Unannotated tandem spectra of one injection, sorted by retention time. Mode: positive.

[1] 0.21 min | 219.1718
54.9869 47
71.9513 21
98.9739 999
158.9932 230
159.0297 378
177.0404 20
203.1419 72
219.1701 341

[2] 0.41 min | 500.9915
104.9928 118
172.9795 51
186.9940 471
254.9820 371
268.9982 818
336.9836 55
351.0027 72
418.9897 417
433.0034 231
500.9902 999

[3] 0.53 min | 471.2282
59.0633 176
411.1650 44
471.2314 999

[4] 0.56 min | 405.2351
105.0704 273
106.0740 157
121.0648 199
122.0681 115
129.0541 37
147.0652 48
267.1213 71
268.1259 128
370.1713 38
388.1833 999

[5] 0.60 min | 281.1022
69.0340 48
107.0884 35
119.0504 50
135.0825 145
149.0222 584
150.0266 843
151.0279 999
205.0828 73
206.0879 87
207.0925 166

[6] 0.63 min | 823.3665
409.1611 268
437.1926 999
823.3632 430

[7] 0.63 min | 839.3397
425.1354 259
453.1651 999
839.3386 253

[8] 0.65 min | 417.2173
119.0851 652
120.0881 398
121.0955 95
129.0493 18
133.0679 28
135.0817 47
136.0843 33
137.0800 43
278.1123 20
417.2180 999

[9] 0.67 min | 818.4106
119.0864 116
135.0795 25
267.1237 32
281.1371 31
387.1801 297
397.2126 32
404.2096 151
415.2112 999
432.2390 664
818.4055 629

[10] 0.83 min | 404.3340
105.0710 241
121.0644 185
129.0542 37
147.0618 48
191.1797 40
267.1235 124
281.1020 31
385.9619 37
387.1811 999
404.3375 380

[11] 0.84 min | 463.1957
59.0633 229
296.8629 125
298.9537 65
342.0142 112
380.9732 91
381.2609 105
445.3744 39
446.1254 49
446.2446 39
463.1971 999

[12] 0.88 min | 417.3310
59.0637 211
119.0845 34
315.9651 24
335.1247 73
354.9785 25
356.9691 42
357.1570 28
400.2508 27
400.3596 18
417.3303 999

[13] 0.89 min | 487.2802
59.0619 999
59.0678 426
88.1120 684
100.1091 416
280.9392 523
301.1402 902
322.9793 748
404.9902 419
427.1898 215
469.2906 676

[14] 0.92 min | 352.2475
59.0615 31
74.0980 999
88.1106 37
274.9449 38
277.2279 28
279.0862 185
317.1616 20
334.2080 93

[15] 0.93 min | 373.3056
59.0644 612
60.0858 58
135.1127 52
212.9187 87
271.9371 999
289.9442 101
312.9079 184
315.2742 132
356.1114 93
356.1255 504

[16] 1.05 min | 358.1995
98.9750 51
149.0249 60
256.9650 999
274.9801 47
297.9919 49
298.9531 63
313.1382 121
341.0958 999
341.2383 61
358.2045 417

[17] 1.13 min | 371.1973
59.0622 999
129.0550 138
266.9732 153
268.2632 394
268.9762 671
269.0021 184
275.2849 186
289.1630 119
298.9942 202
355.0718 396

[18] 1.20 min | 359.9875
88.0221 81
105.0337 39
116.0537 280
117.0551 34
163.0740 207
214.9542 118
301.1404 178
343.0983 40
343.1491 70
359.9847 999

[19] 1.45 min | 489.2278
105.0706 276
119.0511 85
249.1142 29
293.1035 40
301.1399 46
369.1730 131
383.1518 96
428.8640 34
429.0932 48
489.2294 999

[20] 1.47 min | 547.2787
59.0620 107
133.0846 9
247.2072 8
291.2350 13
383.1474 9
404.2302 22
502.9225 7
530.3878 88
545.6732 7
547.2802 999

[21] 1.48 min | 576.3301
88.1122 285
149.0231 24
279.1586 26
279.1759 27
280.1679 30
281.1619 21
496.4160 108
496.4371 37
540.4140 16
576.3328 999

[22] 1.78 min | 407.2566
59.0632 15
95.0858 18
98.9834 20
129.0505 42
129.1008 32
155.0102 301
253.2508 67
301.1369 103
344.9041 15
407.2548 999

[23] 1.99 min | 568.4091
184.0726 112
492.3436 66
510.3546 999
568.4077 152

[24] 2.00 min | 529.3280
104.1062 81
316.9606 20
327.2910 23
445.2028 38
490.7871 18
492.2872 18
492.3438 110
499.7926 59
527.6411 26
529.3259 999

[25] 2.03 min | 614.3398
104.1078 35
451.2196 252
473.2625 350
532.3342 999
554.3049 47
554.3287 60
614.3369 924

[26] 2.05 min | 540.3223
104.1065 124
162.9463 25
203.0081 39
261.1065 29
262.0795 34
433.1959 41
473.2626 111
489.2338 52
532.3389 186
540.3186 999

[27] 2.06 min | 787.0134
473.2639 187
532.3367 999
533.3408 30
787.0085 277

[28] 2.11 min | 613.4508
104.1074 104
335.1209 109
473.2689 14
499.7592 17
510.3502 15
511.3641 24
532.3287 28
551.3067 53
611.3489 16
613.4551 999

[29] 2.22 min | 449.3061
59.0625 999
88.1123 30
271.1122 52
301.1393 73
388.9373 42
391.0863 42

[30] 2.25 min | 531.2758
111.0392 19
119.0862 191
133.0649 43
235.1483 24
278.9133 30
307.1201 28
397.2004 32
411.1877 106
514.1556 21
531.2741 999

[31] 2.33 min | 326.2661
181.0175 155
264.2616 187
281.1767 241
285.1581 243
285.1696 194
285.1802 194
308.2369 152
308.2553 999
309.2204 278
309.2423 556

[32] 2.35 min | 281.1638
121.0292 34
122.0329 28
123.0355 26
149.0231 567
150.0265 784
151.0285 999
205.0853 45
206.0889 93
207.0914 219
281.1648 317

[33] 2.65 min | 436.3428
149.0254 581
217.0527 438
235.0660 98
261.0422 408
376.0221 99
377.1306 999
391.2784 164
391.2934 114
401.3380 134
417.8979 105

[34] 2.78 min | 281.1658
121.0287 36
122.0327 39
123.0324 29
149.0232 552
150.0261 856
151.0280 999
205.0840 62
206.0892 128
207.0902 227
281.1648 329

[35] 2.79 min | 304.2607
111.1168 215
113.0593 999
175.0175 174
199.1741 385
212.2355 162
231.0783 138
262.9739 257
287.1413 228
287.2205 291
304.2573 743

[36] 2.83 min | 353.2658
74.0959 227
74.1045 57
75.1020 59
232.9144 34
274.8481 39
279.1577 50
292.9940 29
308.9425 30
334.8680 39
353.2686 999

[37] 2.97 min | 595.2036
59.0631 175
317.1135 210
414.9626 22
463.0378 24
472.8627 54
488.8306 36
534.9116 32
535.0958 38
535.2272 51
595.1994 999

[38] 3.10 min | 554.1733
207.0329 78
223.0641 241
266.9997 125
281.0517 178
297.0879 77
355.0696 599
371.1004 999
519.1401 100
537.1479 147
554.1788 396

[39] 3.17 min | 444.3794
59.0649 21
185.1180 29
309.2100 299
310.2121 999
311.2984 26
328.2323 42
384.2540 187
427.3795 43
444.3794 131

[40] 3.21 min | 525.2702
213.0047 45
391.2128 209
405.2258 26
465.2484 999
525.2686 508

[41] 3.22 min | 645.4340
301.1403 999
367.2811 125
645.4323 232

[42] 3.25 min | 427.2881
105.0312 131
175.0453 435
293.2263 49
367.2879 41
368.2780 164
368.2906 109
383.1652 111
383.1956 56
409.3025 29
427.2875 999

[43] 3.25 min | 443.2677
309.2112 915
323.2304 41
327.2220 44
383.2436 106
443.2670 999

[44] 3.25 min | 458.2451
145.9786 31
157.9845 43
205.9954 118
324.1854 409
327.2874 169
327.3024 38
398.2289 112
440.2286 95
440.2484 95
458.2423 999

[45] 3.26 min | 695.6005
350.3106 31
351.3071 999
580.5316 144
695.6022 333

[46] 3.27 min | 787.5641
309.2101 150
383.2460 51
401.2588 53
443.2671 742
635.4933 69
653.5031 71
695.5157 21
727.5380 330
787.5581 999

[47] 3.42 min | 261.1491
98.9757 999
99.9736 84
99.9804 127
140.0012 475
141.0047 265
158.9957 335
159.9970 99
160.0339 99
201.0337 205
201.0633 402

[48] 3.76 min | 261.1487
98.9759 999
99.9785 277
140.0033 469
141.0084 157
141.0403 235
158.9959 458
159.0354 375
159.9985 429
160.0399 397
201.0566 258

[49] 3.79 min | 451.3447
59.0625 358
60.0617 49
60.0719 25
61.0612 13
88.1124 15
173.0797 62
213.1459 18
365.3286 31
391.2791 24
451.3489 999

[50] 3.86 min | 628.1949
223.0624 222
266.9996 141
281.0497 164
341.0173 141
355.0693 765
371.1009 999
429.0870 126
445.1202 268
593.1531 90
628.1948 861

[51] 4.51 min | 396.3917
59.0630 906
118.1214 30
295.1961 34
338.3409 57
351.3433 79
379.3337 30
396.3940 999

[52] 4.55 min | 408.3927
71.0872 30
113.1331 33
149.0231 999
167.0340 161
261.1484 43
279.1586 117
391.2845 765
408.3926 27

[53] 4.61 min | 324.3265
86.0970 22
113.0603 8
149.0230 383
205.0856 154
264.0037 20
279.0900 16
279.1576 340
307.1682 8
324.3250 999

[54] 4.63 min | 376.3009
256.2551 88
256.9537 111
256.9704 206
267.2642 233
315.9960 82
316.0135 82
341.3050 560
359.2094 78
359.3144 837
376.2963 999

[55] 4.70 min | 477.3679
59.0627 347
86.0702 25
88.1111 16
149.0235 29
416.9919 63
436.3024 21
442.3307 29
460.2841 44
460.3024 26
477.3698 999

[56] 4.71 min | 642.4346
105.0727 63
239.2392 218
385.2961 550
487.3396 401
489.3705 37
505.3503 873
519.3367 39
607.4951 97
625.4125 672
642.4291 999

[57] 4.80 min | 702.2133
223.0631 87
281.0507 106
297.0820 69
341.0180 157
355.0701 376
371.1003 401
429.0880 303
445.1194 298
667.1749 84
702.2078 999

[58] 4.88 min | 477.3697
59.0630 320
87.1007 17
199.1801 15
252.9746 17
373.0002 20
391.2840 47
416.9633 21
442.3412 17
460.3070 56
477.3694 999

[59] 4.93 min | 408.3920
71.0870 30
113.1325 35
149.0230 999
167.0334 156
261.1487 43
279.1591 116
391.2840 767
408.3947 46

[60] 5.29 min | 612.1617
207.0304 110
223.0629 250
281.0507 999
297.0812 677
299.0600 87
355.0699 749
371.1020 61
373.0796 91
595.1387 301
612.1648 968

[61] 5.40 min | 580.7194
88.1133 356
89.1163 27
301.1419 999
301.1848 38
302.1457 793
493.6040 133
563.4802 52
563.5774 26
580.7144 931

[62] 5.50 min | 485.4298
59.0631 228
207.0982 16
256.2634 20
299.1794 13
367.2623 28
383.1247 22
467.4533 8
468.3677 32
483.8766 33
485.4315 999

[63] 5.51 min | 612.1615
207.0293 108
223.0644 190
266.9966 98
281.0492 408
297.0853 266
355.0691 537
371.0977 126
595.1229 160
595.1451 260
612.1687 999

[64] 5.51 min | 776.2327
281.0496 100
297.0818 53
341.0179 94
355.0685 277
371.1007 319
429.0882 161
445.1196 170
503.1073 117
741.1950 132
776.2316 999

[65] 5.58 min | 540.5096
59.0635 196
88.1121 60
261.1090 47
418.8647 38
482.2584 69
523.3684 32
523.3891 43
523.4038 56
523.4341 96
540.5070 999

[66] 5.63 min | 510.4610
59.0626 221
120.0325 58
184.0726 260
450.3162 50
452.3929 50
469.3006 43
469.3306 406
492.3441 219
493.3968 83
510.4553 999

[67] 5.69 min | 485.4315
59.0625 296
301.1451 20
425.0623 10
485.4308 999

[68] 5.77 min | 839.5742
449.3532 22
579.5337 999
822.5501 135
839.5752 233

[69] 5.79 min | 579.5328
301.1411 999
579.5336 326

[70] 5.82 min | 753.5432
59.0608 85
413.2583 145
580.5190 286
672.2394 123
735.2419 258
753.5448 999

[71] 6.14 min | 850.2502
266.9984 27
281.0509 59
341.0181 61
355.0697 255
371.0995 221
429.0887 97
445.1197 132
503.1069 40
815.2132 125
850.2490 999

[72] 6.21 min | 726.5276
119.0860 57
335.1289 60
336.1302 28
413.2568 20
413.3279 31
414.2728 54
547.4048 29
561.3714 21
681.4629 169
726.5299 999

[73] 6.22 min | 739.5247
556.5049 528
680.4986 999
737.2153 22

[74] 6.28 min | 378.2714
100.1137 321
118.9190 42
149.0232 24
162.9441 111
257.9687 62
264.2725 189
369.2507 56
369.2714 177
369.3003 56
378.2728 999

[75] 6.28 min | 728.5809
184.0723 206
516.5111 46
534.5258 35
556.5026 100
556.5222 37
680.5001 179
680.5294 34
717.5886 999
718.5651 38
728.5704 298

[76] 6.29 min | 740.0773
146.9810 34
516.5100 21
556.5018 735
557.5070 256
680.4973 999
681.5011 497
737.2084 21
738.2062 22
740.0697 73

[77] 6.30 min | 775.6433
184.0731 192
717.5899 999
775.6406 199

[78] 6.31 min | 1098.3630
556.4958 29
680.5042 164
739.5703 999
740.5749 282
740.6115 50
1098.3589 871

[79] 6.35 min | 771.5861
579.5319 49
580.5362 412
581.5392 296
582.5435 999
754.5575 161
771.5825 245

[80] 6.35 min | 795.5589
262.0507 170
579.5346 656
778.5574 121
795.5497 999

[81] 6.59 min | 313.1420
91.0557 653
121.0269 43
149.0225 999
205.0849 271
239.0702 25
296.1931 29
313.1445 539

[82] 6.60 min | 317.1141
59.0667 10
128.9496 30
137.0952 11
158.0812 12
196.9456 18
240.1374 10
256.9106 15
256.9649 150
300.2710 16
317.1155 999

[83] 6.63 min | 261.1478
98.9758 999
99.9811 153
141.0092 726
141.0366 363
158.9931 128
159.0370 450
160.0382 386
200.0599 288
201.0578 990

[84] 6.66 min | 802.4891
223.9720 37
389.1805 14
445.2035 114
463.2217 21
532.2266 168
710.1801 13
715.4607 357
733.4639 10
749.4611 13
802.4958 999

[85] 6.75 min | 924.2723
281.0514 37
341.0179 48
355.0697 169
371.1011 181
429.0883 150
445.1180 127
503.1061 22
519.1367 24
889.2321 115
924.2692 999

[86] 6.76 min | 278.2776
98.9768 189
121.0312 38
149.0232 999
158.0118 469
205.0853 423
218.0369 43
218.0631 56
236.1733 68
243.1225 37
261.2364 37

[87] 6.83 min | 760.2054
223.0646 52
266.9913 29
281.0482 79
341.0234 46
355.0685 219
371.0992 297
429.0882 55
445.1136 44
729.2258 19
760.1998 999

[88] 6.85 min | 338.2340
59.0634 999
60.0655 122
60.0838 226
88.1137 32
135.1216 30
149.0376 37
205.0854 29
256.2603 41
280.1099 43
303.3042 35

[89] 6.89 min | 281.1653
121.0302 37
122.0329 29
123.0334 38
149.0233 567
150.0273 783
151.0284 999
205.0896 54
206.0881 114
207.0914 196
281.1658 223

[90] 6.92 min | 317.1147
59.0607 9
88.1130 8
98.9732 12
128.9484 10
154.9317 7
214.9524 13
238.8742 18
256.8883 24
256.9638 220
317.1154 999

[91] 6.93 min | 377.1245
214.9555 112
217.0512 207
256.9655 999
261.0423 265
261.0532 118
279.0522 37
316.9077 97
317.0278 292
321.0505 39
322.9145 39

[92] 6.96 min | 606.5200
59.0620 999
415.2495 386
546.2301 663
546.3373 442
588.4281 918

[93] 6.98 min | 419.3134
88.1136 95
127.1442 190
149.0223 999
167.0332 131
244.9282 126
275.1554 145
275.1678 201
301.1436 327
358.9717 217
384.3170 158

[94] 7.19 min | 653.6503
102.1288 614
264.2673 392
516.5056 216
534.5201 999
535.5325 121
536.5121 96
536.5453 96
552.5421 649
554.5151 43
554.5405 124

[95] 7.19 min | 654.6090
102.1302 459
103.0873 328
264.2723 565
282.2864 213
534.5229 999
535.5206 473
535.5370 431
552.5285 501
552.5600 227
553.5326 336

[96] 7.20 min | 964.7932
413.2653 186
574.5168 999
964.7899 666

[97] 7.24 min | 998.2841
281.0498 31
341.0185 36
355.0701 110
371.1004 124
429.0900 82
445.1190 77
503.1077 46
519.1324 18
963.2489 88
998.2908 999

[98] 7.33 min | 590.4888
291.2353 16
534.4089 9
573.4034 116
590.4832 999

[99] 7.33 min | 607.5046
59.0626 83
495.2776 13
590.4620 22
590.4971 13
607.5067 999

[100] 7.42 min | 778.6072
59.0622 18
221.0466 9
473.3264 26
579.5331 408
593.5484 12
713.5709 16
720.5478 282
743.6152 63
761.6223 10
778.6005 999

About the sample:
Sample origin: Mus musculus
Study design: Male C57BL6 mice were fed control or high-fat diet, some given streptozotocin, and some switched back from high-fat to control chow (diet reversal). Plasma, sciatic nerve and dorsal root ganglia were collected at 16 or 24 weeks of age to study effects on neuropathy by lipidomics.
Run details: run type: standard; material: lipid standards; strain: C57BL/6
Project: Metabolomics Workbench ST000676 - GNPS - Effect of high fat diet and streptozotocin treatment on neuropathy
